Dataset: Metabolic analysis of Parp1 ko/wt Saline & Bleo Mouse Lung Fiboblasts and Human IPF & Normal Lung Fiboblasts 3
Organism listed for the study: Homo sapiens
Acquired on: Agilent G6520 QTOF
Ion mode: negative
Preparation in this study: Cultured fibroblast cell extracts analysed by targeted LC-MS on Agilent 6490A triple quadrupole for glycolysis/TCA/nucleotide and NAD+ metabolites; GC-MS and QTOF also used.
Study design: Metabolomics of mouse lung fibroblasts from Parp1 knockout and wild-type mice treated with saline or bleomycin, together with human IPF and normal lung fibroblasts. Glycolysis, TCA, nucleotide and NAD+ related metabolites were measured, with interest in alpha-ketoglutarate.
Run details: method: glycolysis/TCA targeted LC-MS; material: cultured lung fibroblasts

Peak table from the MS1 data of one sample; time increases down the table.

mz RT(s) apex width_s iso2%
101.024 259 1.6e3 64 -
464.328 259 9.0e2 28 -
295.262 260 1.6e3 26 -
761.535 260 1.0e3 6 -
340.206 260 9.6e2 10 -
305.016 260 9.1e2 18 -
465.302 260 8.1e2 6 -
709.942 260 6.8e2 36 -
249.152 260 6.6e2 11 -
508.301 260 6.5e2 22 -
212.088 261 1.5e3 54 -
151.052 261 1.1e3 18 -
357.929 261 9.2e2 87 -
481.961 261 6.0e2 27 -
367.231 262 1.6e3 22 -
180.058 262 1.4e3 37 -
299.253 262 9.4e2 15 -
171.101 263 1.5e3 41 -
356.172 263 9.6e2 30 -
174.990 263 8.0e2 16 -
377.239 264 9.2e2 7 -
209.081 264 7.9e2 19 -
471.325 264 6.2e2 11 -
293.175 265 9.8e2 13 -
131.033 265 8.6e2 26 -
286.100 265 7.9e2 21 -
913.578 266 1.5e3 39 -
862.547 266 9.8e2 11 -
860.543 266 6.6e2 6 -
907.529 266 6.3e2 28 -
943.505 267 8.8e2 57 55
899.567 267 5.9e2 12 -
223.020 268 8.6e2 49 -
994.017 268 5.9e2 9 -
961.476 268 5.6e2 19 -
796.017 269 8.6e2 39 -
481.285 269 8.4e2 17 -
869.528 269 6.6e2 32 -
166.050 269 6.3e2 16 -
247.038 270 1.6e3 6 -
435.293 270 1.5e3 14 -
461.310 270 1.3e3 24 -
1176.236 270 1.2e3 18 -
305.021 270 1.2e3 17 -
910.551 270 9.6e2 39 -
283.152 270 8.6e2 7 -
242.173 270 7.4e2 22 -
485.314 270 7.2e2 17 -
185.154 270 6.7e2 27 -
840.006 270 5.7e2 16 -
365.135 270 5.6e2 14 -
912.567 271 1.4e3 38 -
187.097 271 9.0e2 55 -
277.144 271 6.7e2 10 -
271.084 271 6.4e2 24 -
872.537 272 1.5e3 45 -
317.224 272 1.2e3 16 -
484.296 272 7.3e2 8 -
366.225 272 6.7e2 10 -
230.993 272 6.0e2 5 -
229.081 273 5.6e2 17 -
881.517 274 1.2e3 37 -
259.097 274 9.0e2 16 -
481.296 274 7.9e2 17 -
151.053 275 1.1e3 12 -
999.021 275 1.0e3 44 -
377.235 275 8.6e2 17 -
914.584 275 7.5e2 46 -
873.544 275 7.2e2 46 -
469.943 275 7.2e2 17 -
114.050 275 7.0e2 6 -
299.004 275 6.7e2 8 -
228.066 275 6.5e2 7 -
284.420 275 6.4e2 8 -
757.980 275 6.2e2 64 -
481.964 275 5.8e2 19 -
1006.980 275 5.6e2 55 -
129.091 276 1.2e3 90 -
959.481 276 8.1e2 13 -
321.233 276 7.7e2 7 -
272.232 276 5.7e2 9 -
889.565 277 1.4e3 48 -
176.989 277 1.2e3 36 -
150.056 277 8.9e2 13 -
296.130 277 8.2e2 8 -
188.043 277 7.8e2 11 -
1034.991 277 7.8e2 96 -
796.026 277 7.6e2 9 -
365.142 277 7.2e2 17 -
603.957 278 9.9e2 7 -
131.032 278 7.8e2 4 -
1092.140 278 5.8e2 11 -
183.004 279 7.8e2 6 -
855.500 279 6.3e2 30 -
342.158 280 1.2e3 63 -
356.175 280 1.0e3 31 -
153.035 280 1.0e3 9 -
301.372 280 7.8e2 12 -
146.081 280 6.9e2 20 -
226.077 280 6.4e2 16 -
151.050 281 8.2e2 10 -
241.073 282 6.4e2 9 -
337.201 283 1.5e3 11 -
321.224 283 5.6e2 11 -
1031.014 284 9.9e2 140 -
1062.018 284 9.0e2 130 -
230.994 284 7.7e2 25 -
169.069 284 7.5e2 6 -
352.221 284 6.1e2 18 -
275.199 284 5.8e2 11 -
325.184 285 9.7e2 43 -
249.034 285 9.5e2 10 -
241.070 285 9.3e2 7 -
158.082 285 5.8e2 7 -
153.030 286 1.2e3 13 -
863.561 286 9.4e2 43 -
999.014 286 8.2e2 39 -
984.997 286 7.0e2 21 -
944.512 286 6.2e2 54 -
225.081 287 7.0e2 31 -
836.536 287 6.9e2 26 -
481.315 287 6.2e2 7 -
291.210 288 7.7e2 14 -
286.105 289 6.1e2 14 -
265.148 290 1.3e3 6 -
169.070 290 8.6e2 23 -
757.984 290 6.7e2 23 -
994.026 290 6.5e2 27 -
181.001 290 5.7e2 15 -
305.017 291 1.0e3 20 -
188.039 291 8.0e2 14 -
229.088 291 6.8e2 5 -
259.102 291 6.0e2 19 -
884.006 292 7.3e2 71 -
289.104 292 5.7e2 4 -
349.205 292 5.6e2 16 -
833.517 293 1.3e3 38 -
174.990 293 9.4e2 32 -
241.074 293 7.0e2 7 -
280.976 293 5.8e2 11 -
189.007 294 6.3e2 23 -
223.022 294 6.3e2 16 -
166.050 294 6.0e2 47 -
250.188 295 1.6e3 33 -
421.230 295 8.9e2 9 -
593.975 295 7.2e2 57 -
271.155 295 5.6e2 9 -
835.530 296 1.3e3 33 -
249.032 297 1.4e3 11 -
507.278 297 8.8e2 12 -
293.191 298 1.2e3 17 -
153.034 299 9.3e2 6 -
298.246 299 7.0e2 30 -
306.248 299 6.7e2 15 -
242.077 299 6.0e2 20 -
239.127 300 1.5e3 18 -
271.089 301 8.4e2 18 -
259.097 301 6.9e2 34 -
228.066 301 6.3e2 18 -
225.183 302 1.1e3 35 -
185.156 302 6.0e2 8 -
249.034 304 1.5e3 7 -
243.197 304 8.7e2 27 -
828.988 304 6.6e2 80 -
247.170 305 1.5e3 34 -
447.134 305 1.3e3 33 -
342.155 305 1.0e3 27 -
223.172 305 6.3e2 4 -
533.287 306 8.9e2 29 -
299.001 306 8.7e2 26 -
244.065 306 7.6e2 45 -
766.527 306 7.2e2 15 -
215.162 306 6.1e2 9 -
269.147 306 5.9e2 6 -
146.082 307 7.1e2 27 -
92.927 308 9.4e2 8 -
347.013 308 6.1e2 10 -
199.168 309 1.5e3 11 -
153.030 309 1.3e3 47 -
223.169 309 1.1e3 4 -
511.299 310 7.3e2 26 -
300.260 310 7.1e2 40 -
750.537 310 6.7e2 44 -
558.289 310 6.5e2 39 -
1008.007 311 9.8e2 36 -
176.990 311 8.9e2 7 -
340.995 311 8.0e2 12 -
357.931 311 7.5e2 28 -
152.035 311 7.0e2 10 -
532.274 311 6.5e2 10 -
154.946 313 8.6e2 36 -
529.257 313 7.7e2 37 -
223.023 313 7.2e2 6 -
355.051 313 5.8e2 10 -
483.177 314 1.5e3 39 -
214.188 314 7.7e2 20 -
248.044 314 7.3e2 32 -
285.255 314 6.3e2 10 -
860.526 314 5.6e2 10 -
510.291 315 1.3e3 42 -
215.164 315 6.7e2 37 -
1036.065 315 6.0e2 57 -
785.975 316 1.3e3 5 -
309.177 317 6.2e2 14 -
913.576 317 5.6e2 27 -
115.070 318 1.6e3 39 -
858.525 318 6.4e2 23 -
152.932 318 6.4e2 38 -
380.989 318 5.7e2 15 -
766.533 319 8.4e2 27 -
297.144 319 7.5e2 6 -
152.038 319 6.4e2 15 -
244.065 320 8.2e2 13 -
134.046 320 7.8e2 16 -
161.044 320 7.7e2 29 -
959.480 320 5.6e2 6 -
235.179 321 1.1e3 30 -
941.009 322 8.5e2 9 -
305.025 322 8.3e2 9 -
274.049 322 7.1e2 6 -
259.093 322 6.1e2 15 -
433.328 323 7.8e2 64 -
483.268 323 7.4e2 14 -
123.044 323 7.3e2 23 -
121.031 324 1.4e3 115 -
299.001 324 7.9e2 12 -
242.078 324 7.8e2 27 -
277.023 324 6.9e2 11 -
146.078 324 5.6e2 12 -
354.051 325 1.3e3 32 -
242.174 325 7.7e2 22 -
263.056 325 7.1e2 6 -
154.944 325 6.9e2 6 -
187.098 325 5.9e2 12 -
507.271 326 1.4e3 41 -
116.928 327 6.5e2 46 -
289.111 328 5.8e2 19 -
214.189 329 6.9e2 17 -
244.064 329 6.8e2 15 -
969.005 329 5.6e2 8 -
150.047 330 1.2e3 10 -
136.015 331 1.4e3 25 -
1176.235 331 1.1e3 25 -
271.087 331 7.3e2 19 -
371.060 331 7.2e2 16 -
469.945 331 6.8e2 63 -
318.057 331 6.2e2 10 -
1005.012 331 6.1e2 12 -
325.184 331 5.7e2 5 -
239.076 332 1.6e3 93 -
112.984 332 8.1e2 18 -
344.137 332 6.4e2 5 -
757.975 333 8.1e2 34 -
309.169 333 7.9e2 20 -
794.545 333 6.1e2 11 -
121.034 334 1.0e3 10 -
183.005 334 8.4e2 54 -
271.219 334 7.7e2 5 -
262.058 334 6.8e2 13 -
269.234 335 1.2e3 7 -
263.053 335 8.3e2 20 -
150.936 335 6.6e2 11 -
279.041 336 5.6e2 14 -
223.169 337 7.2e2 13 -
248.040 338 7.7e2 6 -
344.136 338 6.5e2 5 -
249.973 338 6.5e2 22 -
182.006 338 5.9e2 11 -
176.989 340 9.2e2 64 -
305.020 340 9.0e2 10 -
357.934 340 8.0e2 24 -
417.074 340 7.3e2 17 -
766.524 340 7.1e2 9 -
300.205 340 6.8e2 32 -
271.226 340 6.3e2 7 -
481.966 340 6.1e2 10 -
693.968 341 1.1e3 23 -
593.980 341 6.0e2 22 -
269.243 342 1.1e3 7 -
129.091 342 9.3e2 20 -
223.021 342 9.2e2 24 -
305.243 342 8.5e2 11 -
265.148 342 6.8e2 18 -
150.045 343 9.7e2 10 -
244.140 343 7.6e2 22 -
857.517 343 7.4e2 9 -
300.201 344 7.1e2 9 -
116.972 345 1.4e3 27 -
242.178 345 8.2e2 7 -
376.143 345 5.9e2 10 -
225.079 345 5.7e2 29 -
200.172 346 8.1e2 22 -
152.932 346 6.5e2 33 -
994.030 346 6.2e2 54 -
884.539 347 8.5e2 21 -
115.066 348 1.6e3 15 -
136.891 348 1.4e3 84 -
351.216 348 7.5e2 10 -
274.052 348 6.2e2 26 -
327.233 348 5.9e2 8 -
305.249 350 7.7e2 18 -
329.152 350 7.3e2 13 -
339.025 350 6.4e2 8 -
682.586 351 6.3e2 86 -
277.021 352 9.7e2 29 -
274.049 353 8.3e2 10 -
309.176 353 6.9e2 10 -
379.082 353 6.8e2 10 -
242.079 353 6.7e2 10 -
187.101 353 5.6e2 8 -
228.203 354 6.5e2 13 -
174.991 355 9.1e2 38 -
222.029 355 6.8e2 28 -
269.242 356 1.1e3 22 -
166.075 356 9.9e2 38 -
347.011 356 8.8e2 45 -
242.174 356 6.7e2 21 -
113.022 357 8.3e2 24 -
271.224 357 8.1e2 8 -
884.008 357 7.2e2 22 -
417.068 357 6.1e2 20 -
357.929 358 6.8e2 22 -
183.007 358 5.8e2 8 -
129.090 359 1.0e3 53 -
244.136 360 7.6e2 24 -
279.228 361 1.3e3 9 -
344.134 361 9.0e2 33 -
298.999 361 7.9e2 4 -
357.926 361 6.9e2 8 -
242.217 363 6.3e2 9 -
327.229 363 6.0e2 11 -
211.062 363 6.0e2 26 -
149.046 364 9.5e2 28 -
208.933 364 7.2e2 13 -
481.963 364 6.3e2 51 -
150.934 365 8.8e2 58 -
309.168 365 6.0e2 7 -
274.053 366 7.6e2 5 -
376.141 366 6.5e2 19 -
161.045 366 6.4e2 6 -
209.075 367 7.0e2 8 -
128.035 368 1.4e3 124 -
339.030 368 9.7e2 37 -
271.088 368 7.2e2 11 -
686.606 368 5.8e2 93 -
357.931 370 7.5e2 12 -
345.087 370 7.1e2 9 -
171.101 371 1.0e3 6 -
262.059 371 7.0e2 18 -
177.040 371 7.0e2 30 -
699.621 371 6.5e2 47 -
709.940 371 6.4e2 115 -
417.075 371 6.4e2 5 -
294.179 372 8.8e2 45 -
151.047 372 7.0e2 12 -
329.094 372 6.0e2 6 -
277.032 372 5.9e2 22 -
329.147 373 8.9e2 23 -
239.069 373 8.1e2 11 -
142.063 373 7.4e2 19 -
469.945 374 6.5e2 18 -
1005.008 374 6.1e2 55 -
379.084 375 9.2e2 45 -
274.050 375 8.6e2 18 -
223.020 376 8.5e2 24 -
242.079 376 7.7e2 23 -
187.098 377 6.2e2 14 -
267.161 377 5.6e2 17 -
329.151 378 8.7e2 16 -
94.924 378 7.3e2 28 -
152.930 378 7.0e2 23 -
685.607 378 6.6e2 85 -
305.250 378 5.9e2 8 -
263.052 379 1.2e3 22 -
284.266 380 1.6e3 24 -
183.005 380 8.9e2 46 -
243.063 381 9.6e2 10 -
750.537 381 5.8e2 25 -
318.059 384 1.0e3 68 -
757.980 384 8.2e2 18 -
271.226 384 7.4e2 15 -
376.144 384 6.2e2 17 -
309.174 384 5.6e2 13 -
176.044 385 1.6e3 152 -
357.931 385 9.0e2 4 -
239.073 385 7.7e2 20 -
208.935 385 7.5e2 19 -
994.026 385 6.1e2 13 -
225.080 385 5.7e2 11 -
423.092 386 6.4e2 28 -
766.534 387 8.1e2 94 -
242.217 387 7.2e2 42 -
269.242 387 6.9e2 5 -
216.036 387 5.7e2 21 -
166.075 388 8.4e2 33 -
390.150 388 6.2e2 14 -
208.071 389 1.5e3 62 -
292.071 389 1.0e3 28 -
693.969 390 1.3e3 33 -
999.019 390 1.2e3 22 -
